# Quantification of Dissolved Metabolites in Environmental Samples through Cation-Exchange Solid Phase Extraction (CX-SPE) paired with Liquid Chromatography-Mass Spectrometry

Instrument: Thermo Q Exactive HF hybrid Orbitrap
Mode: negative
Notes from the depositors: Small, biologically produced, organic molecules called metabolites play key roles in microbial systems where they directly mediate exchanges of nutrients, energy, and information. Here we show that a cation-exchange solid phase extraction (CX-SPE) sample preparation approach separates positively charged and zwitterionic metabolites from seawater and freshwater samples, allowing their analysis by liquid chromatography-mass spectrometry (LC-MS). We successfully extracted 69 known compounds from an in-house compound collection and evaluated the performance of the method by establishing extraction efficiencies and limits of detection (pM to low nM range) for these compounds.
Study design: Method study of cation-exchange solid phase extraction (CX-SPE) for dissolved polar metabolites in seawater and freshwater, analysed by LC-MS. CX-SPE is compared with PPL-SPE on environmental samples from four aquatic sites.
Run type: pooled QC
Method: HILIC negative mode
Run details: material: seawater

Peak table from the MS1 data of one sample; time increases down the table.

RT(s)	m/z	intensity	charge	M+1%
1000	157.011	5.9e4	-	-
1000	218.105	4.1e4	-	-
1000	158.055	4.1e4	-	-
1001	101.023	1.1e5	-	-
1002	136.942	5.1e4	-	-
1005	183.988	1.1e5	-	-
1005	61.027	6.7e4	-	-
1005	212.019	6.2e4	-	-
1005	153.066	4.0e4	-	-
1006	125.899	4.4e4	-	-
1007	298.914	4.6e4	-	-
1009	111.019	1.4e5	-	-
1010	223.073	4.0e4	-	-
1011	230.068	4.0e4	-	-
1012	136.942	5.5e4	-	-
1012	206.163	4.3e4	-	-
1013	61.116	1.4e5	-	-
1017	61.027	6.8e4	-	-
1017	158.016	4.4e4	-	-
1019	220.936	4.5e4	-	-
1020	61.009	4.0e4	-	-
1021	227.019	5.1e4	-	-
1021	376.861	4.9e4	-	-
1026	61.017	2.1e5	-	-
1028	96.984	1.0e5	-	-
1032	157.011	6.6e4	-	-
1033	198.954	9.1e4	-	-
1033	61.010	4.8e4	-	-
1034	187.081	4.2e4	-	-
1034	230.068	4.1e4	-	-
1034	269.116	4.0e4	-	-
1034	135.038	3.9e4	-	-
1035	314.887	4.4e4	-	-
1035	339.200	4.1e4	-	-
1036	219.004	5.1e4	-	-
1037	212.131	5.9e4	-	-
1039	61.017	2.4e5	-	-
1039	211.912	5.5e4	-	-
1041	61.005	4.0e4	-	-
1042	61.116	1.3e5	-	-
1042	258.921	6.0e4	-	-
1043	124.051	2.8e5	-	-
1045	209.009	9.2e4	-	-
1045	136.942	4.1e4	-	-
1046	61.027	6.4e4	-	-
1046	251.105	4.6e4	-	-
1046	269.116	3.9e4	-	-
1047	61.001	2.2e5	-	-
1048	79.956	3.9e4	-	-
1051	61.027	7.3e4	-	-
1051	68.024	4.7e4	-	-
1051	360.888	4.5e4	-	-
1053	141.000	1.4e5	-	-
1053	178.073	4.3e4	-	-
1053	246.100	4.2e4	-	-
1054	146.035	2.1e5	-	-
1054	108.056	1.8e5	-	-
1054	69.008	1.8e5	-	-
1054	104.024	1.5e5	-	-
1054	134.071	1.4e5	-	-
1054	139.050	1.4e5	-	-
1054	94.004	1.4e5	-	-
1054	138.030	1.2e5	-	-
1054	151.062	1.1e5	-	-
1054	159.030	1.1e5	-	-
1054	117.020	9.7e4	-	-
1054	149.054	8.3e4	-	-
1054	97.003	7.3e4	-	-
1054	242.105	6.6e4	-	-
1054	164.065	6.5e4	-	-
1054	189.041	6.4e4	-	-
1054	132.039	6.2e4	-	-
1054	244.084	6.2e4	-	-
1054	190.062	6.0e4	-	-
1054	220.084	5.7e4	-	-
1054	164.057	5.3e4	-	-
1054	119.035	5.3e4	-	-
1054	125.899	5.2e4	-	-
1054	170.046	4.9e4	-	-
1054	131.061	4.9e4	-	-
1054	197.083	4.9e4	-	-
1054	187.073	4.6e4	-	-
1054	144.019	4.5e4	-	-
1054	96.019	4.4e4	-	-
1054	234.100	4.3e4	-	-
1054	85.003	4.3e4	-	-
1054	192.089	4.1e4	-	-
1054	109.941	4.0e4	-	-
1055	212.017	7.2e4	-	-
1055	320.896	6.5e4	-	-
1055	211.912	5.9e4	-	-
1055	93.019	5.2e4	-	-
1056	376.861	4.4e4	-	-
1057	114.019	1.7e5	-	-
1057	113.035	1.5e5	-	-
1057	100.003	8.4e4	-	-
1057	222.078	4.4e4	-	-
1057	127.014	4.1e4	-	-
1057	231.088	4.0e4	-	-
1058	158.016	5.2e4	-	-
